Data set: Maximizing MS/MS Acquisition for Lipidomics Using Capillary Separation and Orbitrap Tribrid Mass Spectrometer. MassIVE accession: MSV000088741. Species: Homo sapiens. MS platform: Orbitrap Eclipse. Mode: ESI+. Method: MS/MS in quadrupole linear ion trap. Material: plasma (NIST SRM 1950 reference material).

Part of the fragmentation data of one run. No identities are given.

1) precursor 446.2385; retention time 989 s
(73.0220 301), (91.0050 193), (99.0011 640), (102.1310 293), (119.0991 105), (123.0641 163),
(149.0301 191), (165.0571 117), (167.0811 130), (184.0550 110), (185.0400 159), (202.0920 182),
(203.1430 396), (204.1350 282), (205.1711 120), (284.8271 153), (334.6830 197), (335.2390 142),
(342.0400 115), (359.0180 314), (360.0090 999), (428.2560 108)

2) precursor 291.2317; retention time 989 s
(57.0210 595), (69.0370 304), (71.0450 399), (80.9220 672), (83.0580 308), (97.0321 309),
(107.0810 283), (121.1130 999), (122.9950 835), (135.1430 462), (137.0510 263), (147.0830 264),
(149.0740 373), (160.8500 230), (163.0470 284), (189.0360 232), (197.0891 229), (217.1060 236),
(245.2630 242), (249.2021 409), (255.1561 363), (273.2541 664)

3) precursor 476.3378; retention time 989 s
(56.9540 55), (117.0581 282), (149.0490 60), (159.0551 56), (167.0460 44), (221.1371 85),
(225.0811 100), (239.0070 99), (243.1711 22), (247.2280 20), (265.2740 75), (295.1360 73),
(299.0471 87), (329.2870 28), (339.3090 221), (364.2460 33), (369.1320 82), (381.3430 999),
(441.3120 27)

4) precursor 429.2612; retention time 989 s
(56.9580 56), (60.0121 163), (72.9800 66), (81.0130 42), (84.9891 999), (86.0611 210),
(90.9810 57), (98.9850 78), (133.0670 61), (139.0830 79), (140.0521 50), (149.0260 42),
(167.0470 78), (185.0950 45), (203.0870 184), (204.0950 146), (205.0571 64), (270.2531 216),
(317.2720 48), (358.9750 259), (369.3300 50), (370.2841 233)

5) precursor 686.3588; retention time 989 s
(73.0040 23), (85.0810 30), (119.1261 115), (120.1140 60), (133.1120 33), (184.1250 166),
(225.1131 23), (270.2981 999), (271.2791 177), (272.2461 76), (355.0910 23), (357.0391 38),
(358.9391 45), (360.8720 35), (361.2551 29), (369.1910 41), (431.0540 46), (557.0360 24),
(557.5140 24), (571.4730 108), (613.3740 80), (669.3400 151)

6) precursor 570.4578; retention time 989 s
(84.9690 120), (86.1100 95), (89.0260 999), (89.9700 114), (104.0871 595), (109.1021 121),
(121.0790 95), (133.1390 769), (134.0130 119), (177.0711 259), (178.0231 140), (184.0470 501),
(270.2940 512), (271.3321 463), (271.7320 112), (272.2731 114), (273.3050 98), (371.1380 232),
(372.3531 287), (500.3210 114), (512.4200 630), (553.3890 181)

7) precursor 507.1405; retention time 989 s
(102.0901 91), (104.1121 626), (123.0321 999), (124.0400 273), (184.1230 569), (193.1230 103),
(221.1201 87), (270.3071 201), (323.1360 85), (361.1480 152), (367.2760 196), (379.1980 188),
(381.8510 128), (411.1690 86), (411.9830 116), (412.3440 124), (417.2090 92), (435.2801 805),
(447.3230 116), (465.3630 317), (490.3290 152), (491.2690 627)

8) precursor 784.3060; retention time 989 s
(69.0490 50), (81.1121 61), (82.9700 69), (95.0941 113), (98.1140 45), (109.1041 100),
(163.0140 58), (165.1810 53), (184.0410 783), (184.9520 110), (200.9650 85), (249.2161 59),
(263.0691 56), (267.9440 52), (268.2900 73), (306.2161 58), (310.2591 581), (311.3040 999),
(582.1591 52), (619.4871 52), (767.3980 48), (767.8020 43)

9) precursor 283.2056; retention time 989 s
(54.9961 129), (57.0280 90), (69.0551 78), (71.0930 55), (81.0650 46), (83.0841 63),
(85.1190 29), (88.0540 391), (93.1040 23), (97.1200 61), (107.0751 22), (109.0441 33),
(121.1610 55), (135.1000 44), (142.0511 999), (149.1181 33), (247.1240 29)

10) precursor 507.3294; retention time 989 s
(86.0831 108), (105.0851 134), (109.1200 31), (123.0190 999), (125.0740 39), (151.0560 30),
(181.0780 150), (183.0650 29), (184.0610 236), (185.1180 41), (240.1870 120), (241.1261 55),
(270.2270 33), (271.2910 32), (411.0480 114), (411.4691 67), (433.3380 50), (447.2760 31),
(471.2811 39), (489.1520 29), (489.5260 77)

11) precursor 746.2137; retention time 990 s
(81.0930 21), (107.0260 26), (109.1060 26), (133.0310 35), (184.0110 50), (189.0950 29),
(206.1180 22), (222.2200 46), (224.2520 999), (232.1620 65), (250.2900 307), (268.1681 129),
(486.5230 27)

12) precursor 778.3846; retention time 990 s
(88.0491 185), (94.9210 23), (142.0681 999), (184.0030 83), (212.1160 22), (238.1541 152),
(256.2780 85), (264.0140 44), (264.3330 52), (282.1920 35), (525.1000 25), (533.9300 20),
(581.2930 168), (637.2100 75), (637.5500 36)

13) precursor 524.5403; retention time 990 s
(86.1220 42), (87.0601 22), (104.1111 437), (105.1050 134), (106.1080 39), (184.0790 574),
(185.0420 208), (186.0570 151), (270.3091 999), (341.3160 21), (463.2370 39), (506.3890 140)

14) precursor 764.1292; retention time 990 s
(79.0500 131), (81.0660 67), (82.9940 39), (95.0140 105), (97.0740 219), (98.1070 99),
(107.0490 171), (122.0370 51), (123.0280 52), (123.9811 29), (125.0281 89), (140.0760 769),
(142.0910 152), (150.1781 43), (154.1970 67), (160.1760 137), (168.0880 828), (184.0311 135),
(186.1001 999), (204.1790 32), (621.8300 29), (707.3880 31)

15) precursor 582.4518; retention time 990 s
(122.9620 29), (197.1430 101), (198.0901 61), (270.3231 999), (270.8870 22), (411.1630 68),
(412.1390 162), (526.1940 54)

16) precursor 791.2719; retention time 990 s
(104.0291 125), (120.9690 192), (123.0241 298), (151.1300 127), (154.1040 225), (184.0510 588),
(197.1351 634), (202.2420 237), (214.2491 150), (227.2821 126), (252.2040 661), (252.8751 139),
(278.2210 319), (286.0730 163), (296.2390 999), (405.8900 158), (449.2710 380), (470.2630 244),
(492.3330 141), (638.0370 162), (642.1910 161), (773.2900 409)

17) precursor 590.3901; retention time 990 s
(70.9860 122), (85.0940 115), (89.0610 355), (111.0871 100), (133.0771 397), (147.0780 117),
(159.0211 800), (165.0690 107), (177.0800 165), (184.0420 138), (185.1261 391), (247.2570 183),
(270.3181 863), (291.1770 330), (299.1830 221), (308.3391 154), (331.0221 86), (381.3401 803),
(427.3910 999), (440.2940 119), (441.3350 106), (573.3030 110)

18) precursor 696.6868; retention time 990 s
(70.9610 108), (85.0390 70), (86.0451 54), (99.0031 36), (101.1250 50), (119.0321 34),
(132.8780 33), (183.9760 888), (220.9421 47), (222.1090 40), (224.8111 55), (269.9660 138),
(272.3141 999), (353.7081 44), (373.3790 48), (429.4411 34), (514.9630 38), (515.4551 103),
(582.3290 47), (609.4291 36), (639.3640 64), (664.5050 118)

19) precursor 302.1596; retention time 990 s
(54.9460 97), (57.0441 87), (71.0140 85), (81.0050 74), (85.0510 49), (95.0140 42),
(97.0101 54), (98.9840 999), (102.1040 290), (104.9330 79), (109.0380 68), (123.1380 147),
(133.1061 64), (141.0261 61), (151.0700 40), (162.1000 51), (163.0710 39), (202.0700 90),
(213.1320 175), (242.1180 85), (284.2150 45), (285.0200 47)

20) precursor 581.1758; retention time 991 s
(71.0120 100), (81.0840 98), (85.0480 105), (95.1180 94), (97.0101 83), (109.1340 99),
(123.1011 126), (154.9310 719), (197.0340 124), (198.0790 116), (216.0860 90), (267.1730 134),
(270.2721 486), (316.8940 84), (341.3490 999), (412.1120 77), (413.1420 155), (424.8640 184),
(466.9391 149), (508.9371 77), (527.1610 79), (565.3700 96)

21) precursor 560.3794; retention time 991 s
(67.0080 115), (85.0780 84), (102.1350 532), (111.1450 84), (123.0531 102), (184.0250 101),
(185.0121 368), (186.0170 187), (187.1750 82), (270.2740 512), (285.2060 252), (286.1800 195),
(315.0490 101), (316.1230 235), (397.3730 366), (398.2891 999), (398.7761 115), (414.1790 330),
(502.4240 118), (525.5820 140), (526.4341 104), (543.4160 147)

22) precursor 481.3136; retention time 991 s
(60.0191 41), (62.0270 82), (71.0720 20), (86.0861 286), (95.1330 22), (104.0741 958),
(125.0420 78), (155.0370 32), (181.0031 163), (184.0851 304), (240.0441 260), (265.2111 31),
(308.2610 61), (339.3620 999), (419.3300 24), (462.3581 25)

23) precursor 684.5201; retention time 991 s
(71.0830 29), (119.0031 423), (120.0510 115), (135.0921 68), (136.1220 29), (184.1900 25),
(270.3040 999), (270.9570 40), (271.3141 733), (358.9831 26), (416.2420 25), (430.0450 29),
(502.4110 29), (570.5541 269)

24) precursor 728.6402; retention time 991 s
(84.9870 23), (184.0641 212), (270.3170 999), (272.3141 326)

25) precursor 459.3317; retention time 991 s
(56.9701 53), (89.0250 85), (117.1460 235), (133.1181 68), (146.9480 77), (149.0950 229),
(159.0280 97), (166.9671 148), (174.0670 102), (221.1631 195), (225.0990 265), (239.0450 224),
(265.2510 136), (280.9750 72), (298.9750 235), (308.1730 74), (309.3191 366), (313.3490 94),
(339.3210 177), (381.3611 999), (403.3190 94), (441.3391 58)

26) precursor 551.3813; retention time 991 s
(86.0151 71), (104.0960 415), (146.9830 48), (148.9751 63), (167.0091 42), (183.9420 53),
(221.0961 134), (222.0090 43), (223.0390 121), (225.0830 84), (226.9900 77), (239.0740 160),
(239.9910 79), (241.0070 94), (295.1000 51), (297.0620 71), (300.8840 55), (371.1100 51),
(411.1560 40), (492.2210 68), (492.5910 41), (493.3611 999)

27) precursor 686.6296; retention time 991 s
(119.0790 86), (120.1290 27), (184.0000 138), (270.3321 999), (272.2950 73), (571.5961 98)

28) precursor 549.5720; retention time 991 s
(60.0111 23), (86.0500 89), (87.0780 22), (104.1090 810), (105.0820 169), (119.0240 22),
(184.0300 999), (185.0710 310), (258.0520 24), (271.1770 126), (334.3000 28), (366.2410 20),
(408.3890 36), (506.2940 31), (513.2791 22), (531.3950 250)

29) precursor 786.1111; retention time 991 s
(81.0190 99), (83.0270 85), (95.0890 92), (161.1500 87), (165.1680 64), (184.0100 999),
(224.1120 83), (264.1840 178), (265.1820 84), (268.2561 71), (270.1771 79), (282.0290 89),
(294.2761 257), (308.3410 185), (311.2770 132), (312.2690 195), (379.1300 78), (486.1431 101),
(519.2241 66), (655.2770 87), (698.2320 98), (768.2290 75)

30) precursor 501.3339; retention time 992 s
(56.9710 29), (70.9830 85), (74.0780 39), (81.0780 23), (84.0870 22), (95.1050 56),
(121.0350 527), (123.0490 32), (124.9491 22), (150.9421 28), (159.0961 53), (165.0470 718),
(241.0240 29), (247.2090 21), (263.0481 999), (291.2950 31), (360.3680 27), (381.2771 20),
(389.0930 20), (441.3241 33), (445.3141 75), (483.4140 84)

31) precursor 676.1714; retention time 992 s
(66.9901 81), (81.0400 519), (95.0841 486), (133.0620 30), (172.1111 49), (180.0650 285),
(184.0981 999), (184.9971 29), (198.0891 582), (216.1561 158), (270.2730 191), (355.7220 71),
(383.7560 179), (398.8221 98), (425.7590 95), (426.1341 69), (440.8850 51), (467.8330 131),
(482.9290 32), (509.9891 140), (524.9481 101), (552.0460 217)

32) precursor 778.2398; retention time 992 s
(81.0880 59), (123.1431 33), (142.0780 999), (184.0931 115), (238.1850 240), (256.2101 150),
(264.2120 133), (270.1830 45), (282.1210 45), (300.1420 30), (429.0220 41), (470.7191 32),
(485.8170 36), (512.4210 31), (512.9900 57), (516.6981 50), (580.7820 32), (581.2520 210),
(637.1801 51), (637.5751 63), (717.9030 49), (718.2810 42)

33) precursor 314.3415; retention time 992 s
(54.9011 345), (56.9291 117), (57.9891 318), (62.0220 60), (68.9430 48), (70.9660 42),
(79.0370 40), (81.0571 212), (83.0601 39), (91.0790 999), (92.0871 543), (95.0881 47),
(96.9921 26), (99.1011 40), (111.0340 29), (148.9820 504), (149.9710 319), (153.0190 25),
(225.0670 438), (226.0930 68), (296.3390 93), (297.2460 25)

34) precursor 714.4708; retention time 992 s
(86.0431 33), (184.0741 999), (270.3290 567), (270.7621 23), (271.1270 37), (531.4641 26)

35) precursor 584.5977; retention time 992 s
(89.0021 233), (133.0121 224), (155.0560 70), (177.1460 76), (270.3181 999), (271.2250 102),
(272.2980 24), (340.3541 49), (341.3380 28), (342.3361 62), (371.2140 127), (384.7520 55),
(426.8650 58), (468.8660 45), (513.3311 20)

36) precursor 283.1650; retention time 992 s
(54.9671 198), (57.0191 255), (67.0111 49), (69.0551 188), (81.0500 119), (83.0950 182),
(88.0380 389), (93.0990 62), (97.0551 199), (107.1190 75), (109.1230 76), (121.0741 136),
(123.1420 45), (125.1681 60), (135.1400 121), (139.1320 48), (142.0811 999), (149.0800 94),
(153.0561 39), (163.0681 63), (177.1380 42), (247.1360 63)

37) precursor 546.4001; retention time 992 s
(71.1040 34), (86.0560 58), (88.1110 56), (89.0200 95), (104.0790 699), (105.0110 57),
(121.0850 30), (133.0851 84), (165.1261 50), (184.0580 999), (185.0611 35), (209.1730 31),
(247.1321 43), (270.2760 296), (291.2660 91), (308.3420 746), (396.4230 39), (403.3330 49),
(440.3971 65), (487.3290 128), (528.3660 165), (529.3090 43)

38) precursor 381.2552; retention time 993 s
(54.9851 214), (56.9810 279), (66.9871 347), (69.0461 642), (71.0831 158), (81.0910 540),
(83.0701 570), (85.0530 122), (93.0790 108), (95.1131 756), (97.0800 500), (109.0571 430),
(111.1090 311), (121.0800 308), (123.1200 152), (135.1090 331), (149.1021 153), (165.1440 113),
(247.1891 178), (265.2491 388), (269.1541 145), (325.1761 999)

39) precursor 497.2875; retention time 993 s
(86.1210 54), (105.1340 208), (184.0771 999), (185.0341 302), (258.1650 21), (314.2491 36),
(437.2740 23), (479.3550 204)

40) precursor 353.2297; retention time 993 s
(55.0140 57), (56.9411 154), (67.0350 60), (69.0090 99), (71.0741 68), (81.1110 131),
(83.0511 146), (85.0520 74), (95.0570 159), (99.0460 231), (100.0220 93), (109.0960 198),
(111.0331 96), (121.0640 110), (123.0970 70), (147.1260 63), (195.0371 71), (241.1470 219),
(293.0550 57), (297.2320 999), (317.0950 68), (335.3530 181)

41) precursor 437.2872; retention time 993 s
(56.9870 51), (71.0130 41), (85.1050 26), (89.0411 930), (107.1050 24), (126.1340 42),
(133.0551 854), (140.1260 41), (151.0511 108), (177.1550 153), (195.1010 97), (239.1201 999),
(270.3380 37), (314.0870 37), (420.4010 35), (421.4451 47)

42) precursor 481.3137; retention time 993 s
(104.1111 999), (105.1161 296), (125.0520 26), (184.0610 122), (185.0280 34)

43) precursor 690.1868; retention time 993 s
(66.9510 24), (69.0061 59), (81.0910 131), (83.0941 139), (87.1070 36), (95.0930 326),
(97.1011 28), (109.1141 116), (151.0600 262), (169.1111 64), (184.0490 54), (212.0891 999)

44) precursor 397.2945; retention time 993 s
(56.9961 307), (67.0421 999), (68.9880 175), (71.0881 345), (81.1011 223), (83.0581 109),
(85.0601 520), (95.1210 528), (97.0290 103), (109.1040 216), (111.1180 99), (113.0870 401),
(121.0920 81), (123.0981 128), (133.0370 145), (135.0470 85), (137.0191 70), (174.9931 105),
(204.2351 75), (211.2520 159), (231.0850 85), (285.2180 64)

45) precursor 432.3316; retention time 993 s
(56.9580 28), (67.0031 70), (68.9980 42), (83.0470 24), (85.0340 52), (95.0951 29),
(107.0230 31), (110.9710 25), (113.0820 44), (119.0851 999), (129.0380 40), (135.0890 362),
(147.1040 28), (187.1481 107), (211.1750 32), (270.3070 225), (282.3170 174), (285.2340 288),
(397.3120 416), (414.2210 34), (415.2600 26)

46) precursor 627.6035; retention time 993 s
(71.0530 36), (95.0690 30), (133.0660 58), (156.9731 27), (200.9140 41), (225.1140 44),
(226.1251 41), (227.0441 30), (228.1281 29), (239.2191 40), (241.1581 39), (271.3000 999),
(272.2961 189), (277.3120 27), (284.2130 76), (321.3130 27), (328.1271 37), (340.3720 33),
(367.2591 38), (403.1460 27), (479.3880 101), (591.6050 27)

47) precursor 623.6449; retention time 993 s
(70.9650 84), (83.0371 137), (95.0480 72), (96.9920 129), (110.9380 79), (123.1210 86),
(165.0210 68), (184.0170 568), (185.0881 174), (189.1940 84), (203.0630 110), (270.8080 414),
(282.9210 105), (319.3200 301), (353.3500 123), (354.3781 999), (355.2461 492), (443.2570 70),
(461.2700 69), (563.2360 291), (565.2141 74), (569.4880 73)

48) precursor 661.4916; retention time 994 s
(184.0040 999), (185.0500 63), (270.2770 107), (271.2341 47)

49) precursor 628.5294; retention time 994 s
(87.0701 54), (89.0820 891), (131.0690 29), (133.1281 999), (175.0831 23), (177.1120 297),
(221.1281 67), (239.1021 22), (270.2890 156), (271.3250 21), (283.1671 33), (327.1841 40),
(371.2661 51), (415.2480 421)

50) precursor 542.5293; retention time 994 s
(68.9921 26), (71.0890 28), (86.1141 46), (89.0230 46), (101.9880 34), (104.1400 470),
(133.0061 54), (146.9030 45), (184.0511 107), (255.0790 33), (270.2841 999), (270.9320 32),
(271.3381 69), (272.2971 31), (273.2020 129), (337.3270 32), (384.7360 39), (471.3910 55),
(482.9070 25), (483.3140 613), (489.5840 45), (524.2770 32)

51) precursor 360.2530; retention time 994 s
(57.0250 106), (80.9350 106), (83.1160 48), (84.0730 49), (85.0620 65), (97.0550 41),
(99.0630 176), (100.0120 95), (101.0120 84), (102.0550 86), (123.1540 86), (142.0430 75),
(149.0360 50), (153.0671 40), (163.0710 204), (202.1360 125), (247.2380 89), (248.0961 262),
(258.1381 57), (265.2981 127), (304.1950 999), (342.1860 848)

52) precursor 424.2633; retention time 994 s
(56.9620 193), (61.9930 153), (68.9680 182), (83.0711 91), (85.0700 85), (89.1220 233),
(99.0070 528), (105.0930 999), (109.0440 74), (112.0590 101), (123.1340 193), (133.0200 154),
(168.1821 199), (176.9621 69), (238.9190 80), (239.2540 88), (283.3191 452), (300.2730 835),
(300.8271 73), (352.0430 74), (406.3961 87), (407.4281 70)

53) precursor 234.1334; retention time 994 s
(44.9241 237), (54.9620 99), (56.9621 142), (68.9870 53), (71.0060 59), (82.9710 113),
(89.0800 107), (93.0560 55), (101.0550 142), (111.0871 379), (122.0031 59), (129.0090 54),
(146.0451 54), (155.0990 751), (163.9431 39), (173.0510 849), (192.0610 69), (199.0060 78),
(216.0620 47), (216.8280 67), (217.1741 748), (234.1340 999)

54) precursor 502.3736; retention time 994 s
(88.0490 35), (89.0620 36), (104.0520 60), (121.0760 33), (133.0370 47), (165.0661 35),
(238.0580 31), (262.9500 23), (270.3040 29), (291.2570 31), (308.3110 999), (352.3530 33),
(396.3700 39), (443.3680 126), (459.0191 25), (459.3460 34), (484.3370 23)

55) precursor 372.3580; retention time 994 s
(57.0031 199), (71.0281 179), (73.0380 194), (81.0341 215), (91.0230 201), (95.0790 210),
(101.0860 176), (109.1110 154), (111.0770 347), (123.0810 134), (129.0201 316), (130.0040 112),
(147.0741 194), (149.0370 121), (151.1181 107), (245.2841 245), (263.1750 237), (270.3061 999),
(285.0150 114), (285.9940 250), (337.3090 287), (356.0340 141)

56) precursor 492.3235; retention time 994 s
(85.0161 56), (86.0720 524), (104.0841 49), (123.0580 52), (125.0740 55), (146.8910 227),
(149.0360 53), (162.9720 117), (183.9860 52), (202.0530 51), (270.1891 178), (307.0661 117),
(346.3430 170), (363.1790 999), (380.1310 160), (392.0871 51), (419.2790 611), (433.3340 443),
(433.7621 54), (436.1880 257), (474.3470 77), (475.2900 183)

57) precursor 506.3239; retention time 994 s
(60.0011 41), (86.1090 260), (104.1151 999), (124.9881 74), (180.9711 179), (184.1470 308),
(240.1060 267), (365.3491 76), (447.2640 51)

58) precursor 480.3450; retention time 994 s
(62.0111 52), (71.0050 16), (83.1040 19), (87.0460 22), (95.0861 17), (104.1001 372),
(125.0470 35), (151.0250 17), (154.9920 25), (181.0470 69), (184.1171 110), (195.1351 18),
(216.0990 15), (240.0990 104), (265.2980 27), (308.3550 56), (339.3120 759), (462.2560 21),
(480.3401 999)

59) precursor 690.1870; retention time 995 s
(69.0820 85), (81.0630 153), (82.0600 79), (83.0721 195), (95.0770 570), (95.9570 117),
(97.0750 55), (98.0670 46), (109.1050 191), (119.0320 115), (151.0760 334), (152.0700 232),
(169.9260 58), (184.0511 926), (185.1891 80), (212.1070 939), (213.1420 999), (349.2410 46),
(467.3421 64), (508.3541 77), (509.4180 58), (630.9780 57)

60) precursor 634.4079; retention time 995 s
(71.0190 33), (85.0851 24), (86.0720 28), (89.0400 91), (133.0820 111), (158.9910 83),
(165.1431 29), (177.0970 26), (184.0130 999), (209.0690 21), (247.1651 40), (270.2361 75),
(275.0480 64), (291.2620 54), (335.0670 21), (381.3391 94), (497.3900 93), (616.4740 26),
(634.4091 250)

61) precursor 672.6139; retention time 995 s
(71.0591 24), (86.1190 64), (87.0141 65), (89.0691 926), (117.1420 23), (131.0810 36),
(133.0730 999), (146.9760 51), (177.0701 334), (184.0440 81), (221.0990 61), (239.1450 24),
(265.1870 25), (270.2670 260), (283.1050 24), (415.3560 36), (459.3321 334), (467.3720 52),
(489.4230 865), (613.3630 479)

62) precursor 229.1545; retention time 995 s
(54.9310 56), (56.9840 23), (69.0581 138), (73.0170 25), (83.0100 31), (88.0021 36),
(97.0360 21), (100.0930 999), (105.0301 24), (108.1260 46), (109.0270 24), (114.1350 107),
(115.1110 52), (142.1260 23), (145.0801 24), (147.0391 21), (151.0461 27), (154.9290 25),
(159.0280 22)

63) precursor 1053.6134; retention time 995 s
(100.9501 28), (259.2301 37), (270.3020 999), (272.1320 46), (286.1310 33), (344.2841 42),
(353.2900 71), (402.2300 46), (473.6910 32), (492.7210 106), (532.9270 26), (542.5541 53),
(544.7200 31), (587.3770 30), (640.2340 27), (661.7681 28), (679.1611 60), (721.7280 40),
(722.4750 53), (722.7781 42), (723.5950 52), (755.4750 49)
